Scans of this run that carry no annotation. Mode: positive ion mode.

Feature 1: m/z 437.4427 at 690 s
20-100%: 437.445, 420.325, 274.970, 256.964, 88.113 | 5-20%: 392.285, 377.226, 377.153, 377.126, 317.196, 289.004, 199.150, 167.035, 149.022 | 0-5%: 125.099, 98.974

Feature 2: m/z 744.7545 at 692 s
20-100%: 744.757, 727.735, 603.524, 447.486, 184.073 | 5-20%: 629.545, 464.529, 139.145, 111.122 | 0-5%: 137.129

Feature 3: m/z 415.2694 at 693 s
20-100%: 415.274 | 5-20%: 88.111 | 0-5%: 354.946

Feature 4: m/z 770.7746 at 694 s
20-100%: 770.765, 753.745, 475.525 | 5-20%: 629.561, 557.539, 305.247, 184.072 | 0-5%: 471.498, 447.488, 97.102

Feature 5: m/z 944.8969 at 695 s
20-100%: 944.891, 671.630, 647.632, 645.615 | 5-20%: 927.872, 673.657, 671.588, 601.516, 575.504, 369.348

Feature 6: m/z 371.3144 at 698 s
20-100%: 355.063, 311.124, 311.071, 268.978, 241.183, 166.958, 129.058, 89.120 | 5-20%: 268.892, 268.257, 184.952, 117.075, 102.133, 88.123, 88.112

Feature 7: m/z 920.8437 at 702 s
20-100%: 920.836, 623.574 | 5-20%: 647.576, 369.347 | 0-5%: 647.627

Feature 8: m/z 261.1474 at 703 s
20-100%: 160.002, 141.003, 98.976 | 5-20%: 220.083, 201.024, 200.065, 180.989, 160.024, 159.989, 159.029, 158.996, 142.034, 140.005, 99.982 | 0-5%: 165.019, 158.013, 139.993, 97.996

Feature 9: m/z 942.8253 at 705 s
20-100%: 942.828, 925.606, 514.457 | 5-20%: 882.730, 429.361, 165.090 | 0-5%: 846.743, 429.376

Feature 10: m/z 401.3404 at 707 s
20-100%: 401.342, 341.095, 296.955, 88.112 | 5-20%: 384.296, 383.326, 301.140, 298.943, 289.064, 280.930, 258.966, 236.946, 89.116 | 0-5%: 384.326, 384.218, 341.116, 297.005, 229.161, 215.150, 141.052, 98.974, 81.074

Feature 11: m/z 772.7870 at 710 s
20-100%: 772.793, 755.764, 475.523 | 5-20%: 571.614, 492.548, 184.074 | 0-5%: 643.642, 279.235

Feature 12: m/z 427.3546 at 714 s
20-100%: 392.214, 367.003, 344.982, 341.964, 341.033, 324.339, 299.004, 262.986, 218.987, 185.115, 165.090, 102.128 | 5-20%: 399.356, 367.196, 367.140, 355.867, 345.238, 333.177, 325.001, 323.113, 231.136, 203.118, 203.105, 187.111, 165.099, 123.116, 121.100, 102.142, 88.118, 71.094, 69.076

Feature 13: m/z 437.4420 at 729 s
20-100%: 274.975, 256.964, 88.114 | 5-20%: 420.316, 377.248, 377.202, 377.049, 316.984, 290.987, 149.024 | 0-5%: 402.337, 392.289, 377.121, 117.073

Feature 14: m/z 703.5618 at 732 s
20-100%: 703.563, 615.472 | 5-20%: 685.549, 335.220, 184.074 | 0-5%: 686.553, 632.489, 632.466, 614.466, 603.475, 585.464, 563.440, 371.096, 356.070, 317.209, 247.128

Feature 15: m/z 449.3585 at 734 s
20-100%: 59.063

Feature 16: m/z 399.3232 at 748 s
20-100%: 399.327, 381.315, 338.968, 256.964 | 5-20%: 356.978, 339.153, 279.083, 274.973 | 0-5%: 199.076, 180.981, 173.097

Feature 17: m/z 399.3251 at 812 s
20-100%: 399.324, 338.966, 256.963 | 5-20%: 381.311, 356.979, 339.152, 299.165, 274.973, 173.096 | 0-5%: 382.361, 357.001, 234.903

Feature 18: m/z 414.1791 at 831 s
20-100%: 353.943, 302.146, 301.142, 102.128, 88.113 | 5-20%: 266.031

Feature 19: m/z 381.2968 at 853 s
20-100%: 381.299 | 5-20%: 321.212, 320.946, 280.098, 260.958, 103.132, 102.128, 88.114 | 0-5%: 345.240, 320.992, 298.952, 279.094, 278.966, 260.924, 218.953, 216.927, 214.988, 202.050, 172.941, 98.975, 60.085

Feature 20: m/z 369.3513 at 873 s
20-100%: 369.351, 266.980, 164.954 | 5-20%: 327.076, 311.126, 309.184, 243.211, 192.961, 182.964, 161.136, 147.117 | 0-5%: 352.191, 351.123, 308.925, 277.222, 265.070

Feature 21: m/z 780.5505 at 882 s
20-100%: 780.550 | 5-20%: 745.616, 721.474, 597.483 | 0-5%: 763.638, 744.452, 575.503, 184.072, 146.981

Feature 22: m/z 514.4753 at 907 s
20-100%: 514.478, 88.113 | 5-20%: 413.272, 402.096, 289.964, 230.951 | 0-5%: 102.133

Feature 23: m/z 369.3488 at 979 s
20-100%: 369.352, 266.979, 164.954 | 5-20%: 192.960, 182.965 | 0-5%: 311.123, 161.132, 147.116

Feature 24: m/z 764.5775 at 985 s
20-100%: 764.571, 579.534 | 5-20%: 102.129 | 0-5%: 88.114

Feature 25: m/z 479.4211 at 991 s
20-100%: 89.117, 88.113

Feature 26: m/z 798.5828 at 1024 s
20-100%: 391.283, 149.023 | 5-20%: 798.584, 279.161, 167.034

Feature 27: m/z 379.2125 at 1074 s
20-100%: 360.850, 319.157, 318.924, 318.906, 304.888, 258.961, 258.932, 258.863, 256.964, 214.954, 172.944, 164.922, 149.024, 142.933 | 5-20%: 361.265, 319.090, 318.994, 316.891, 300.972, 300.924, 296.863, 294.885, 288.988, 276.973, 276.932, 276.909, 275.016, 274.961, 274.879, 273.049, 232.978, 228.990, 198.972, 154.930, 101.060, 98.978

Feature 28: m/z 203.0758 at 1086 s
20-100%: 161.064, 161.034, 143.057, 143.019, 119.018, 101.009, 82.998 | 5-20%: 185.098, 161.079, 146.005, 144.051, 142.039 | 0-5%: 173.108, 142.077

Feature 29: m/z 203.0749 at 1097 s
20-100%: 143.055, 143.018, 119.020, 101.009, 82.999 | 5-20%: 203.079, 161.093, 161.073, 161.062, 161.030, 111.002, 101.952 | 0-5%: 143.034, 124.024

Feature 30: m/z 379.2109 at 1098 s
20-100%: 256.964, 214.954 | 5-20%: 336.975, 319.002, 276.958, 275.009, 274.977, 258.967, 258.942, 257.000, 232.964, 172.943, 154.933, 149.020 | 0-5%: 196.942

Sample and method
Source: Homo sapiens
Sample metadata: material: plasma; clinical group: control
Title: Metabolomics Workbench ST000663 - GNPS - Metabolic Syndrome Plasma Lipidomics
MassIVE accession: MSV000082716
